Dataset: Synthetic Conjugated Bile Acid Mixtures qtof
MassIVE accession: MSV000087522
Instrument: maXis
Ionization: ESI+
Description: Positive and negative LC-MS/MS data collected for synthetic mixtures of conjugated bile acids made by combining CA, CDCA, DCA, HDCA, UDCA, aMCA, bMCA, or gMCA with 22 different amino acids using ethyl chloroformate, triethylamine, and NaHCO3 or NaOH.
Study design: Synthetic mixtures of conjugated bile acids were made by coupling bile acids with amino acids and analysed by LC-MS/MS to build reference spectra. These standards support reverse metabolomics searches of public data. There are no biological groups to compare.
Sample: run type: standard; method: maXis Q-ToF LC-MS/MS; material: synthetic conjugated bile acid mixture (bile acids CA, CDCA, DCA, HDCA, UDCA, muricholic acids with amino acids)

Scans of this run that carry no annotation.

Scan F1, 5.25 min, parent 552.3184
mz,intensity
549.326,100
550.330,35
488.323,30
549.400,22
321.263,21
499.256,18
498.252,16
542.239,13
339.270,12
150.063,12
496.244,10
550.412,9
489.324,7
201.167,7
516.272,7
426.306,7
136.078,7
232.100,7
454.336,7
173.044,6
185.132,6
198.080,6
490.308,6
322.263,6
544.243,6
88.075,6
548.318,6
472.347,6

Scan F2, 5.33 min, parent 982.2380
mz,intensity
357.281,100
358.285,27
456.349,19
375.292,14
474.359,10
457.353,6
339.270,6
492.369,5

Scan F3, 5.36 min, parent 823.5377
mz,intensity
467.268,100
449.259,57
431.251,34
413.243,30
450.268,18
357.282,18
823.536,18
468.269,17
432.248,14
433.254,9
102.066,8
86.103,7
437.273,7
415.242,6
787.517,6
333.157,6
85.067,6
337.104,6
172.128,5
415.277,5
486.306,5
537.390,5
821.635,4
688.367,4

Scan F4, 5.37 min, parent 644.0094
mz,intensity
224.094,100
270.101,86
339.276,31
437.271,22
215.183,19
321.254,19
253.076,18
608.360,17
337.256,16
135.049,13
118.086,13
190.090,13
221.152,13
271.095,12
519.348,12
121.101,12
327.274,12
199.152,11
195.138,11
203.191,10
255.214,10
181.054,9
189.124,9
225.096,9
565.167,9
86.090,8
248.178,8
340.281,8

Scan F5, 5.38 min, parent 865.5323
mz,intensity
473.245,100
80.946,75
475.244,40
474.244,33
449.263,26
415.283,24
357.279,23
824.540,22
823.530,20
82.943,18
467.280,16
431.249,15
536.335,13
104.070,11
476.232,11
149.134,11
548.326,9
510.274,9
358.291,7
442.336,7
450.273,7
665.414,7
787.494,7
525.336,6
804.522,6
416.304,6
451.263,6
473.185,6

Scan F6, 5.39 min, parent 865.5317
mz,intensity
80.945,100
473.241,75
467.266,40
475.245,33
474.249,22
82.943,18
415.279,18
456.351,18
431.248,16
357.282,15
536.334,12
449.260,7
478.348,7
468.279,7
193.068,7
414.238,7
823.558,6
255.214,6
637.405,5
126.100,5
158.969,5
227.062,5
432.238,5
411.207,5
627.358,5
829.570,5
863.525,5
165.096,5

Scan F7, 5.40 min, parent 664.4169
mz,intensity
227.105,100
273.112,52
292.080,43
228.105,37
155.083,36
111.054,35
201.086,34
183.078,33
514.352,29
199.072,27
536.329,18
340.279,13
155.042,13
215.188,12
274.116,11
131.088,11
148.118,11
401.728,10
121.100,10
307.189,10
181.057,9
234.084,9
175.126,9
184.076,9
289.151,9
339.263,9
280.073,8
437.267,8

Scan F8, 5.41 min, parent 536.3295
mz,intensity
536.334,100
431.249,19
413.232,18
161.134,15
467.276,15
80.945,14
213.170,11
533.347,10
321.261,9
485.363,9
309.265,8
394.748,8
380.241,8
82.944,8
185.130,8
83.084,7
125.095,7
233.118,7
307.159,7
449.252,7
101.073,7
172.039,7
188.071,7
439.370,7
459.226,7
109.062,6
159.080,6
437.263,6

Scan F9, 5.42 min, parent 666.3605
mz,intensity
666.359,100
227.105,22
273.110,15
292.082,10
183.076,8
111.055,5
155.081,3
199.077,3
201.086,2
293.085,2
521.339,2
415.279,2
153.031,2
339.268,2
201.165,2
247.061,2
234.081,1
244.096,1
536.326,1
185.070,1
246.077,1
294.142,1
155.044,1
557.355,1
340.272,1
229.195,1
648.362,1
228.138,1

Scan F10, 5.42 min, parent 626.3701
mz,intensity
623.031,100
624.029,25
224.093,15
270.096,14
541.006,10
357.277,10
559.014,7
449.259,6
394.979,5
478.992,4
321.258,4

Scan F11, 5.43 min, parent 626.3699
mz,intensity
623.030,100
624.029,30
270.100,23
541.004,13
224.093,13
478.991,9
559.020,9
357.280,9
540.007,7
271.103,6
161.135,6
393.970,5
477.986,5
622.025,5
449.261,5
232.058,5
475.995,4
542.004,4
456.984,4

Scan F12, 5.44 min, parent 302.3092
mz,intensity
302.309,100
107.048,24
284.296,15
258.285,9
135.113,7
157.104,7
81.977,6
128.978,5
199.109,5
145.104,5
274.116,5
254.114,4

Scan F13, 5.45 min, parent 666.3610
mz,intensity
666.360,100
292.079,23
227.104,12
273.107,6
199.074,3
293.082,3
539.344,3
247.057,2
80.946,2
339.266,2
183.080,2
201.165,2
184.063,2
493.371,2
199.149,2
163.112,2
201.090,1
648.356,1
557.356,1
228.838,1
274.131,1
573.775,1
211.246,1
594.344,1
179.804,1

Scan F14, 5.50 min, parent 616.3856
mz,intensity
540.008,100
242.116,74
182.095,58
558.020,30
170.094,29
477.987,24
525.334,19
475.988,19
613.402,18
139.927,17
393.983,17
352.945,16
455.991,15
415.963,14
211.155,14
269.997,14
386.911,13
614.423,13
341.174,12
391.978,12
245.976,11
132.990,11
290.927,11
305.694,11
444.925,11
180.080,10
413.125,10
156.079,10

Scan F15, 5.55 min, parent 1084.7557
mz,intensity
543.359,100
561.370,48
579.379,38
544.362,38
205.099,27
562.372,19
580.382,13
339.270,11
470.364,10
188.073,8
545.364,7

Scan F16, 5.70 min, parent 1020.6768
mz,intensity
504.347,100
166.087,51
505.352,50
522.357,25
339.272,18
523.364,12
540.365,10
506.352,9
340.277,8
120.081,8
248.130,5
321.255,5
201.167,4

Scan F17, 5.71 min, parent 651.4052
mz,intensity
584.335,100
84.079,96
615.383,30
585.344,26
277.123,24
422.343,16
633.393,16
423.336,14
260.097,12
441.357,12
596.329,12
510.300,11
525.287,10
617.390,10
175.118,10
215.181,10
341.271,10
616.379,10
231.093,9
335.098,9
189.090,9
528.345,9
562.340,8
584.394,8
630.207,8
123.045,8
282.065,8
454.054,8

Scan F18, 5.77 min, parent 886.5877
mz,intensity
337.255,100
460.286,79
339.264,40
461.296,26
319.246,24
688.352,24
462.287,24
584.332,24
191.149,20
796.541,17
340.283,16
355.261,16
814.240,16
585.329,16
815.540,14
161.133,14
237.168,13
832.569,12
562.360,12
458.270,11
345.129,11
814.559,11
442.283,11
665.793,10
309.279,10
197.138,9
422.267,9
122.029,9

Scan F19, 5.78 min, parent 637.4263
mz,intensity
104.052,100
584.340,49
263.141,21
321.263,21
105.058,14
412.331,14
438.194,13
596.339,11
470.312,11
341.958,11
510.253,11
634.337,10
125.093,9
211.151,9
255.974,9
368.129,9
407.029,9
478.339,9
107.085,9
383.937,9
213.085,9
488.317,9
576.280,9
223.027,9
402.220,9
201.103,8
123.079,8
128.956,8

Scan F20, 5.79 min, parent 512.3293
mz,intensity
512.333,100
494.331,14
138.052,9
273.003,7
115.086,6
229.084,6
479.191,6
230.203,6
223.057,5
269.142,5
85.062,5
161.137,5
363.201,5
266.930,5
491.023,5
156.082,5
510.329,5
102.057,5
139.956,5
152.078,5
278.179,5
339.267,5
347.160,5
121.099,5
187.147,5
226.954,5
270.908,5
128.952,4

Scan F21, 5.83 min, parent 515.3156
mz,intensity
513.340,100
512.336,82
161.136,23
175.151,22
109.102,14
339.269,14
138.052,13
287.137,12
317.089,11
321.260,11
497.316,11
169.107,9
513.207,9
229.036,9
304.152,9
384.909,8
189.167,8
182.026,8
183.118,8
229.170,8
456.766,8
484.656,8
492.934,8
498.313,8
159.115,8
199.159,7
340.281,7
189.128,7

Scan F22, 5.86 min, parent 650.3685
mz,intensity
650.368,100
276.087,23
339.270,8
230.094,5
132.101,5
132.853,5
616.315,4
339.114,4
470.366,4
438.189,4
534.334,4
104.992,4
240.139,4
586.218,4
304.920,3
133.100,3
149.060,3
244.182,3
334.240,3
392.781,3
123.085,3
139.114,3
364.189,3
442.814,3
506.275,3
524.287,3
524.326,3
258.236,3

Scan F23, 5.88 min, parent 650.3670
mz,intensity
650.365,100
276.082,25
86.093,11
584.335,9
339.192,9
446.677,9
209.087,8
295.052,8
606.253,7
648.533,7
234.072,6
585.322,6
588.364,6
588.259,6
469.251,5
156.105,5
169.075,5
266.134,5
175.033,5
325.159,5
337.112,5
424.102,5
232.065,5
313.079,5
329.091,5
578.341,5
278.892,5
456.857,5

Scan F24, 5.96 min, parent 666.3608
mz,intensity
666.362,100
548.332,9
549.330,3
550.335,2
200.959,1
274.073,1
610.335,1
480.906,1
649.349,1
229.206,1
135.004,1
650.383,1
243.937,1
348.961,1
375.202,1
133.107,1
171.086,1
444.833,1
508.174,1
293.081,1
147.120,1
158.971,1
277.196,1
283.235,1
251.124,1
598.336,1
636.291,1
232.991,1

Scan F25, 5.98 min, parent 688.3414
mz,intensity
688.341,100
642.296,51
643.313,15
525.349,8
570.074,7
568.380,6
159.091,6
270.984,6
312.844,5
367.086,5
187.016,5
205.044,5
644.293,5
351.993,5
505.208,5
181.080,5
294.875,5
664.221,5
664.289,5
685.471,5
200.946,5
323.151,5
350.886,4
352.899,4
528.308,4
376.042,4
549.337,4
577.011,4

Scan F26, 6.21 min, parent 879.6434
mz,intensity
471.360,100
843.624,75
863.650,46
505.368,42
861.630,41
845.640,38
827.631,34
844.629,34
862.635,30
489.370,29
472.363,27
490.376,27
809.618,22
846.640,21
828.621,21
864.652,20
825.610,16
339.271,16
506.364,14
487.352,14
847.641,12
453.353,12
507.372,12
810.630,11
116.072,10
879.648,9
321.260,9
826.643,9

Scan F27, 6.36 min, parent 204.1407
mz,intensity
204.141,100
189.116,51
188.110,44
174.089,11
162.095,5
179.062,5
107.072,5
147.104,4
130.071,4
119.084,3
202.160,3
146.056,3
178.071,3
188.993,3
163.090,2

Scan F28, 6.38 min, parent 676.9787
mz,intensity
371.297,100
437.808,39
339.269,37
536.344,35
372.299,24
340.276,18
161.134,18
121.103,15
249.187,15
537.338,13
438.305,12
201.165,12
322.279,11
229.193,10
261.195,9
175.148,8
321.261,8
123.118,8
383.250,7
269.181,7
198.075,7
149.137,6
438.810,6
554.347,6
209.156,6
162.136,6
439.307,6
215.181,6

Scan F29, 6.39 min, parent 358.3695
mz,intensity
358.370,100
106.088,16
296.335,11
133.069,9
78.983,7
193.212,6
115.062,5
129.072,5
340.363,5
81.000,4
245.110,4
155.121,4
315.348,4
88.076,4
149.135,4
249.103,4
289.211,4
89.077,4
101.037,4
297.263,4
161.135,3
273.145,3
103.020,3
113.038,3
125.128,3
155.075,3
171.110,3
179.104,3

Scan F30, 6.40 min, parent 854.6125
mz,intensity
444.313,100
339.271,90
426.302,67
445.316,33
462.322,30
321.261,27
782.572,22
427.306,21
340.274,20
800.581,15
783.575,10
801.585,8
322.263,8
463.328,7
818.594,7
106.049,7
201.166,6
446.319,6
175.149,5
125.096,4
215.182,4
357.283,4
428.312,4
